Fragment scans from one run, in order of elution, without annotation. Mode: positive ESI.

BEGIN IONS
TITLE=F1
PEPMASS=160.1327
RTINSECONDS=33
81.0685 5
83.0864 6
90.9443 6
91.0500 5
97.1032 10
97.9697 30
106.9893 7
107.9521 4
113.9657 11
114.9685 12
115.9803 7
118.9423 9
119.0632 7
125.0918 28
130.0701 9
131.9789 16
135.9507 6
136.9527 5
141.9602 7
142.1216 100
142.9848 5
143.1042 17
143.1563 3
144.0005 8
144.9818 6
146.9591 12
153.9548 18
160.1311 85
END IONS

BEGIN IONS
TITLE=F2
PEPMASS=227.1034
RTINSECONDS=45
85.0636 6
85.1028 7
86.0142 12
102.9548 6
117.9796 7
125.0359 7
136.9492 5
139.0530 18
141.9569 6
153.9578 4
156.9690 7
161.0667 13
163.0226 17
163.9616 5
167.1062 5
174.9861 13
181.0412 11
183.0828 14
184.9731 26
189.0420 11
192.9974 7
204.9404 5
205.0954 8
207.0494 8
207.7885 4
224.0611 5
225.0665 4
227.1033 100
END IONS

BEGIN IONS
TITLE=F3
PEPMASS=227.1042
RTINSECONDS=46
107.9532 4
114.0428 5
114.9669 5
118.9427 3
121.0682 4
122.9731 4
136.9544 10
137.0290 3
141.9519 5
161.0629 5
161.9693 10
162.0472 4
163.9377 9
179.9725 4
181.0398 11
181.9537 8
182.0606 4
183.0788 6
184.9677 12
186.9495 4
187.9528 7
192.0885 6
202.9875 6
203.9344 3
205.0919 10
207.9895 3
221.1986 6
227.1053 100
END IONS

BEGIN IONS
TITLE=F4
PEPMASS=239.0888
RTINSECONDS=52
83.0666 16
89.0586 23
95.0821 16
167.8958 9
170.9313 13
180.0611 14
182.0255 13
186.9396 15
193.9271 8
203.9386 17
205.9516 12
213.9217 12
214.9642 14
229.9518 7
239.0875 100
END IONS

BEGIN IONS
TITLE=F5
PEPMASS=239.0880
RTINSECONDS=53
89.0586 16
95.0864 10
133.0844 14
162.8978 7
163.0766 10
163.1511 8
196.9130 7
211.9361 9
214.9182 5
219.9367 6
239.0856 100
END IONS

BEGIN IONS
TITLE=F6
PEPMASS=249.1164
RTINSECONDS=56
100.9890 6
119.0009 3
125.0378 4
126.9119 3
130.0684 4
139.0518 8
145.0141 4
157.0842 5
161.0682 10
163.0329 4
174.0751 5
183.0816 8
186.9293 7
189.0408 6
196.9202 2
205.0841 4
207.0365 2
207.0543 3
218.9854 2
224.9272 4
225.0426 4
225.2836 2
226.8881 4
227.1029 5
249.1153 100
END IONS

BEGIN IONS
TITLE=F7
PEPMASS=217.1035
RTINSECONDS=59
112.0721 15
144.0809 52
145.0191 10
155.0732 14
174.1510 11
184.9269 9
214.9325 19
217.1053 100
END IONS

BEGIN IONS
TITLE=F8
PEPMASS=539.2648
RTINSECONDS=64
89.0623 2
154.9684 2
175.9283 2
192.8837 2
220.0120 2
243.2105 2
281.8282 2
298.0530 2
327.8657 2
363.8236 2
386.9235 2
406.7238 2
413.0451 2
419.2253 2
442.3601 2
454.9315 2
463.2474 2
480.2266 2
481.2635 17
482.1906 2
482.2672 8
484.7883 2
484.9118 2
507.4790 1
510.2173 3
536.6181 2
537.2639 2
539.2659 100
END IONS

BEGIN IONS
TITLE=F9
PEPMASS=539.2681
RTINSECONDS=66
102.0679 3
151.1015 2
221.1054 2
228.9277 3
251.0736 2
255.2296 2
292.9020 2
332.1288 2
386.7415 3
406.7603 3
420.7820 2
426.5206 4
430.3594 3
431.8857 2
437.2420 2
458.7632 2
463.2573 2
475.8202 2
481.0952 3
481.2623 25
482.2690 6
491.2480 2
495.2250 2
498.7822 2
498.9907 2
503.2982 2
508.0003 4
539.2679 100
END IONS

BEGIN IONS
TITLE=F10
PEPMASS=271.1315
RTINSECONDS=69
82.0632 9
89.0618 11
100.9900 20
143.0000 8
145.0192 9
153.9539 10
161.0150 11
174.0709 12
175.0259 15
181.0357 12
185.0978 14
189.0459 4
207.0623 17
217.0740 6
227.1039 13
230.9545 10
233.0732 9
247.0287 3
249.1104 14
251.0837 14
264.7557 7
264.9144 7
271.1324 100
END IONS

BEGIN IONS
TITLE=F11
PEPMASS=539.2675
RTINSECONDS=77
94.0629 1
102.0661 1
124.0827 1
133.0880 1
135.0930 1
166.0510 1
173.1300 1
221.9568 1
275.1031 1
277.0051 1
340.2243 1
362.8826 1
392.1375 1
399.4744 1
415.4483 1
434.2248 1
442.4799 1
449.9601 1
456.7975 1
466.2980 1
481.2618 13
482.2665 7
495.2487 1
496.2311 1
498.9862 1
536.2516 1
537.2811 1
539.2662 100
END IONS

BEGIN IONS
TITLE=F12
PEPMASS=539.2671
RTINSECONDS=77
89.0581 2
245.9366 2
258.9702 1
289.7885 1
317.9318 2
327.1131 1
345.7976 2
356.1524 1
368.1932 1
370.3676 2
413.9035 1
419.2307 2
419.7534 2
422.2329 2
422.8489 3
440.0979 2
445.1667 1
451.4884 2
457.1430 1
474.1246 2
481.2595 14
482.2675 6
485.7735 2
494.8159 1
498.9915 2
501.7440 1
507.4884 2
539.2675 100
END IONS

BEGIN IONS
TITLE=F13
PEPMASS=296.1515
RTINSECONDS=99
113.0678 62
117.9609 52
133.0930 90
134.8782 21
149.0080 44
203.0007 100
208.0597 90
227.9821 38
233.9741 48
248.1156 75
277.9191 67
281.0927 63
286.9008 65
289.8901 48
END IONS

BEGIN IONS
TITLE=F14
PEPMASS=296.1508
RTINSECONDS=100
81.0682 13
87.0059 10
89.0600 14
93.0689 8
123.0092 8
125.0168 10
162.1022 9
177.0919 12
205.9813 15
213.1387 14
214.9266 13
233.0634 14
239.2260 6
273.9178 9
276.9052 7
281.2426 8
289.8952 15
293.1537 9
294.1543 12
296.1513 100
END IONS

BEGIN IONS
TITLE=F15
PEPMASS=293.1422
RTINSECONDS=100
125.0326 15
133.0844 8
143.1041 16
151.1142 13
153.0673 11
158.0493 9
163.0279 13
164.0741 15
167.0829 11
174.0719 34
181.0343 10
189.0406 14
206.9385 13
207.0579 12
214.9265 8
217.9734 15
225.0651 10
233.0714 11
247.0854 10
249.0688 11
251.0809 30
252.9761 15
269.7068 14
277.0894 21
286.8992 13
291.1974 19
291.2303 12
293.1440 100
END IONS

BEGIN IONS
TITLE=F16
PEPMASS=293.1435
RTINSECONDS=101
89.0622 13
95.0870 12
102.0607 12
126.0417 11
139.0500 10
143.1050 9
145.0211 15
148.0553 10
148.9411 8
163.0252 20
182.0734 13
189.0413 15
207.0543 39
219.8806 11
248.9520 8
251.0795 8
255.9496 6
259.0169 4
263.9026 12
277.0965 6
291.2083 7
293.1414 100
END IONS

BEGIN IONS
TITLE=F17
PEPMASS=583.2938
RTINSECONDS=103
85.0497 3
273.1114 3
275.1094 2
287.1516 2
317.1937 3
329.0329 2
348.8237 2
376.9999 3
399.7523 2
425.7178 4
429.3209 3
434.8115 3
451.2123 3
463.2559 2
472.8200 3
498.0669 3
507.1256 3
507.7841 3
511.0345 2
518.8257 2
525.2911 20
526.2859 3
527.2920 2
536.1793 2
551.0016 2
557.8278 2
580.3959 3
583.2960 100
END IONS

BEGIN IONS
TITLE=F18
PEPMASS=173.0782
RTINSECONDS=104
84.9589 100
85.9643 9
96.9929 13
112.9900 9
128.9996 10
132.0055 9
134.0117 9
143.9966 4
148.9730 4
149.9408 11
150.0159 12
156.9633 12
171.0617 7
173.0769 68
END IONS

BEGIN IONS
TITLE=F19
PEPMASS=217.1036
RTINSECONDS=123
84.9589 11
95.0891 14
113.0223 15
143.9930 14
151.9344 11
181.1205 18
196.0374 11
199.1352 11
217.1038 100
END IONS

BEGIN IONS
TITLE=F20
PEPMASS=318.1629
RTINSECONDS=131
81.0697 13
84.9611 13
89.0582 13
91.0659 12
144.0730 19
159.1056 15
177.1105 7
186.0953 9
206.9796 13
231.1158 8
239.8937 18
242.8839 11
257.1645 10
259.8870 8
260.8486 11
273.8819 11
276.1677 15
278.1057 20
279.1046 5
301.1514 22
311.9026 10
316.1576 8
318.1638 100
END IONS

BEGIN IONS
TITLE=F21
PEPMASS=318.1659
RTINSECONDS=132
87.0507 14
89.0595 8
107.0829 7
133.0860 7
159.0884 9
166.0896 12
176.0855 10
198.0896 8
219.0766 11
221.9305 14
225.0800 12
231.9004 8
242.1352 11
260.9305 9
270.0056 6
272.8581 10
284.1685 9
289.0895 8
292.9087 9
293.8977 6
301.1478 4
305.1236 7
318.1682 100
END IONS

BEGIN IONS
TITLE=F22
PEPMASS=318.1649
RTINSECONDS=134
89.0601 19
115.0710 2
125.0646 5
137.9018 2
140.9043 2
144.0752 3
163.8162 3
187.0026 3
189.1087 2
227.1161 4
233.0691 3
241.1013 2
245.8702 2
254.9022 2
265.8740 3
265.8960 3
268.9545 4
270.8979 2
276.9056 3
279.2291 2
283.9052 3
301.1659 5
301.8712 3
316.1284 3
316.1642 3
316.6565 4
318.1661 100
END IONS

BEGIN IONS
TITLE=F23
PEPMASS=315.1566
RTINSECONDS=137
89.0609 10
100.9929 5
133.0823 4
135.0783 3
152.0616 3
161.0641 3
163.0288 5
174.0742 3
181.0371 11
182.0451 3
183.0813 6
189.0437 5
205.0458 3
207.0551 18
208.0574 3
225.0625 6
228.1063 4
233.0736 5
235.0820 3
235.1156 3
240.1219 5
251.0806 14
263.9001 4
277.0948 14
293.1448 8
295.1025 6
309.9146 3
315.1555 100
END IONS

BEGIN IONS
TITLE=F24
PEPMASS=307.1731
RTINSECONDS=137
85.0161 6
89.0584 100
91.0761 7
107.0671 6
107.0838 7
113.9647 6
124.0733 8
126.0298 6
131.0680 7
133.0840 61
144.0775 17
166.0628 9
166.0883 18
177.1135 14
188.1012 12
191.0857 7
193.0630 11
210.0270 7
220.7829 9
221.1375 8
237.1276 8
247.2880 8
249.0695 6
263.0891 7
263.9042 20
283.1767 10
304.9258 7
305.1499 12
END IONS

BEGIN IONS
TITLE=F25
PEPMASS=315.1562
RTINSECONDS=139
89.0602 13
103.0431 4
105.0344 4
129.1006 4
133.0849 12
138.0406 5
139.0541 7
143.0546 4
145.0170 11
152.0593 5
156.9827 4
163.0259 13
166.0942 6
181.0345 6
181.1058 4
196.0856 5
207.0517 16
225.0633 12
227.1080 4
233.0684 17
251.0792 9
272.2112 5
277.0970 7
286.8940 4
291.8982 5
299.1453 4
313.1255 4
315.1547 100
END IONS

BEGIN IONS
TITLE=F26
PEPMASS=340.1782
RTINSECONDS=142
89.0598 2
124.0805 1
133.0857 2
155.0985 1
177.1109 1
338.1772 1
338.6712 1
340.1785 100
END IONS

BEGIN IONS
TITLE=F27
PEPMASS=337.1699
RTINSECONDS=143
89.0584 15
126.0894 3
133.0878 5
135.0478 3
145.0135 4
147.0644 6
152.0590 4
161.0661 9
163.0277 12
177.1042 4
179.1252 3
181.0391 3
188.1064 8
192.0986 3
195.0918 3
205.0878 5
207.0533 17
219.0765 5
221.1406 10
225.0657 4
233.0703 11
251.0774 17
275.0985 3
277.0960 9
283.1791 4
321.1218 3
335.1683 4
337.1693 100
END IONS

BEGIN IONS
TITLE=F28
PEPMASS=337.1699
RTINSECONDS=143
81.0377 7
87.0463 5
89.0622 24
102.0669 5
103.0366 4
124.0825 6
126.0435 5
131.0672 8
133.0879 27
144.0741 8
145.0166 13
163.0262 14
174.0701 10
177.1110 5
181.0381 7
188.1012 5
205.0986 10
207.0530 16
215.0468 6
233.0663 16
248.0446 5
251.0796 19
277.0991 13
283.1753 7
295.1091 5
315.1576 5
322.1250 6
337.1670 100
END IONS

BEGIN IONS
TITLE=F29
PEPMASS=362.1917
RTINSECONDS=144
80.0559 1
89.0606 4
129.0487 1
133.0862 2
144.0730 1
162.0699 1
163.0251 1
171.0712 1
176.0903 1
205.0199 1
207.0549 1
233.0721 1
251.0787 1
279.0973 1
352.0627 1
359.6872 2
360.1844 2
362.1917 100
END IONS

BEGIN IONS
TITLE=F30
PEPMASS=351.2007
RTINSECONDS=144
87.0454 5
89.0595 100
90.0610 4
120.0425 3
133.0838 34
134.0903 5
143.0941 3
144.0770 22
166.0886 29
167.0378 3
177.1103 18
188.1079 4
221.1397 6
239.1503 4
261.1308 4
265.1627 7
283.1727 5
285.1823 3
349.1693 7
END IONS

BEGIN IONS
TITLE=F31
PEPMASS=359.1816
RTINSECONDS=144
89.0586 28
103.0377 6
133.0875 10
139.0590 4
144.0788 12
145.0179 8
151.0590 3
161.0632 3
163.0268 15
166.0854 12
177.1141 12
188.1020 6
189.0418 6
196.0848 4
207.0563 11
210.0540 3
210.1151 3
217.1044 4
221.1360 4
225.0661 4
233.0691 7
251.0787 4
252.0745 4
261.1198 4
277.0929 13
321.1281 5
357.1272 3
359.1827 100
END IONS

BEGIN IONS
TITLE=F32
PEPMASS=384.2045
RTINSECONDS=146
89.0602 5
102.0673 1
124.0823 1
133.0868 4
134.0912 1
144.0790 1
164.1087 1
166.0892 1
177.1131 2
183.0762 1
184.0812 1
265.1627 1
283.1785 1
381.6959 2
382.1952 1
382.6981 1
384.2048 100
END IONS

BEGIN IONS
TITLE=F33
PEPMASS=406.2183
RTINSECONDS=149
87.0451 1
89.0605 4
133.0842 3
134.0889 1
144.0780 3
146.0947 1
155.1005 1
166.0917 1
177.1133 1
188.1031 1
189.0435 1
210.1182 1
251.0834 1
403.7136 3
404.2089 2
406.2181 100
END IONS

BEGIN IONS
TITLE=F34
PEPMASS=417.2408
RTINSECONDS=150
80.0541 4
87.0449 9
89.0591 100
90.0612 5
107.0672 3
124.0826 6
133.0853 50
134.0893 7
144.0778 44
146.0950 4
155.0986 5
166.0901 29
175.0944 5
177.1126 20
188.1026 20
191.0761 3
199.0940 8
199.1207 5
210.1179 8
221.1346 9
283.1737 6
304.1494 3
393.1974 3
415.1933 6
417.2403 3
END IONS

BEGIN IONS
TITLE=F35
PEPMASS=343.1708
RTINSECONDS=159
79.0556 2
81.0355 3
95.0281 3
119.0810 2
131.0510 2
150.1210 3
151.0970 2
161.0738 2
177.1011 2
197.1277 2
199.8879 2
201.1317 2
205.0516 2
217.0693 6
218.0669 6
225.1091 3
251.0709 2
254.0556 2
258.1093 2
285.0735 2
285.1296 3
285.1882 2
319.8324 3
322.1192 4
325.1485 2
341.1006 2
341.1490 33
343.1716 100
END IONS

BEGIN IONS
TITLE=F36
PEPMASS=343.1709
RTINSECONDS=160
80.0519 3
90.9469 2
102.9685 3
137.0891 3
150.0615 3
165.0603 3
179.1404 2
185.0351 2
202.0876 4
205.0355 2
217.0679 11
222.1552 3
223.0463 2
223.7728 3
225.1292 5
244.1618 2
257.0940 3
260.2097 3
265.2447 2
283.1466 2
295.1239 4
303.1781 3
323.1248 3
325.0800 3
339.7690 3
341.0847 3
341.1481 50
343.1706 100
END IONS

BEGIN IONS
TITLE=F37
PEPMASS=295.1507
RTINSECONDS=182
81.0679 4
95.0616 3
133.1021 6
139.1158 4
142.0453 4
147.1181 2
151.1106 7
152.0578 4
153.1262 8
159.0643 3
161.0950 4
165.0706 4
175.1077 4
195.0792 3
200.0485 4
215.0206 4
215.1778 2
217.9934 3
233.1152 3
234.1108 6
235.1297 33
236.1288 5
237.1054 9
237.1439 6
271.0816 4
277.2188 5
293.1338 18
295.1487 100
END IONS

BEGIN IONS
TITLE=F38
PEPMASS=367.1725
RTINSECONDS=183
93.0714 12
121.0646 11
122.0665 16
129.0708 11
153.0578 16
165.1251 11
166.0856 23
171.1420 12
225.0617 13
225.1487 12
228.1251 14
233.1866 11
255.1070 12
272.2130 17
287.1801 11
305.1365 46
305.8648 17
307.1108 11
307.1530 40
309.1365 15
309.1700 15
310.1280 14
317.1501 12
342.8886 14
349.2389 11
365.1475 11
365.1907 20
367.1759 100
END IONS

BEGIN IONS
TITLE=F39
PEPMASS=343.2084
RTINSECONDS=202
77.0062 1
118.9816 1
121.0942 1
124.1213 1
127.1074 1
134.1032 1
143.0716 1
145.0492 1
165.0912 1
171.1376 1
179.1742 1
180.9993 1
183.0708 1
205.1590 1
217.1566 1
221.1523 1
223.1673 1
240.2292 2
252.0574 1
277.0939 1
278.1216 1
279.2295 1
318.1835 1
335.1570 1
341.1717 1
341.2538 1
343.2088 100
END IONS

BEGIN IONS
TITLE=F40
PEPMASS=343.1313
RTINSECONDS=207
89.0572 4
99.0791 3
119.0825 3
169.1607 3
173.0986 4
184.1381 4
185.0378 3
187.0954 3
202.1019 3
221.1510 4
240.2341 4
276.1517 2
281.1552 2
296.1739 2
300.1839 3
301.1617 5
318.1872 1
319.1702 6
326.2418 2
333.0925 3
337.9203 2
339.8747 2
340.7101 2
341.2019 5
341.2315 7
341.2768 3
341.3547 4
343.1305 100
END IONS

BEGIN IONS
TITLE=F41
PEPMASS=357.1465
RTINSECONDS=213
81.0697 2
87.0409 3
91.0526 6
99.0408 4
120.0916 3
134.1053 3
136.1225 2
145.0119 3
145.1030 3
147.0678 3
150.0959 2
155.0862 3
177.1650 3
201.0374 3
213.1658 3
216.1739 2
235.1719 3
250.7343 2
253.1516 3
289.0555 3
309.2523 4
331.1951 2
332.1950 19
333.1880 2
334.1825 2
344.4223 3
355.2642 4
357.1462 100
END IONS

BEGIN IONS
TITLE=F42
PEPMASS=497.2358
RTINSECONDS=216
79.0539 3
81.0710 7
83.0849 3
91.0534 4
93.0710 8
95.0861 4
105.0439 4
129.0687 4
133.1013 3
147.1128 3
161.1310 4
173.1341 6
175.1481 6
315.1883 5
317.1782 4
375.2169 8
435.2367 22
437.2165 16
495.1187 4
495.2544 100
497.2359 77
END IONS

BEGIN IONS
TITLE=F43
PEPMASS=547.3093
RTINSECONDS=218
80.0566 5
171.1387 3
190.1127 3
374.3111 6
375.3083 2
503.3193 3
545.3652 78
547.3082 100
END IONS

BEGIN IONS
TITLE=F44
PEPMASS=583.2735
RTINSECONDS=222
89.0595 6
115.0561 4
124.0803 4
131.0837 6
133.0866 3
145.0999 8
159.1176 5
173.1335 3
201.1628 9
259.2042 4
343.1856 4
401.2341 6
403.2123 7
461.2509 6
462.2604 4
463.2341 5
521.2711 13
522.2722 3
523.2479 15
524.2535 5
581.2933 99
583.2736 100
END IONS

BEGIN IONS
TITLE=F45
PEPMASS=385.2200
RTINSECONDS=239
89.0605 1
91.0546 1
93.0728 1
95.0912 1
107.0521 1
117.0687 1
121.0667 1
132.0619 1
159.1200 1
171.1107 1
187.0546 1
203.1804 1
208.1320 1
213.1626 1
225.0646 1
231.0841 1
260.1689 1
277.0977 1
313.3565 1
321.1232 1
326.1324 1
330.0703 1
383.2083 1
383.2478 1
383.2695 1
385.2198 100
END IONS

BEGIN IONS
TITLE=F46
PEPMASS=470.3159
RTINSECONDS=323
81.0705 3
85.1021 8
89.0588 11
109.1006 5
133.0838 6
137.1341 3
188.1068 4
239.2377 4
283.2624 100
284.2687 19
333.1827 4
467.2997 4
END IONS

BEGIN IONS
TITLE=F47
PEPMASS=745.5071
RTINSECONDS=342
310.2818 1
463.2508 1
745.5075 100
END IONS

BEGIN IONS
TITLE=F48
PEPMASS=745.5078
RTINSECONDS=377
89.0602 1
133.0848 1
171.1368 1
172.1399 1
227.2013 2
228.2027 1
311.2945 9
312.2980 4
313.2936 1
545.3307 1
682.5184 1
742.5636 1
745.5068 100
END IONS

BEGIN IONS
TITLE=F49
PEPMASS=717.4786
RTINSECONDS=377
79.0536 1
171.1383 1
199.1280 1
227.1992 2
275.1103 2
311.2982 2
319.1343 1
363.1584 1
407.1910 2
433.1955 1
517.3040 1
541.3668 1
585.4043 1
629.4205 1
659.4740 1
713.5408 1
715.4614 2
717.4766 100
END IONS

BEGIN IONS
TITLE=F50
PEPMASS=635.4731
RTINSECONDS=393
94.0731 4
95.0819 5
127.1140 3
143.1091 3
171.1373 97
172.1351 4
227.1679 6
227.2001 100
228.2065 16
230.2100 4
255.2363 4
311.2924 8
633.4361 6
635.4637 3
END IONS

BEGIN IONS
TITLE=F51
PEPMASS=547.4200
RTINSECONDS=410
171.1372 100
172.1395 7
227.1995 95
228.2027 13
END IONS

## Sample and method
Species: Homo sapiens
MS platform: maXis
Study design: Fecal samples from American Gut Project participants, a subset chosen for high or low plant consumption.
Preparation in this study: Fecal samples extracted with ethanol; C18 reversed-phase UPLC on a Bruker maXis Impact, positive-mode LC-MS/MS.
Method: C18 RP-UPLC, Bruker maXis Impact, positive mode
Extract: ethanol
Material: feces
Study: AGP high/low plant consumption subset
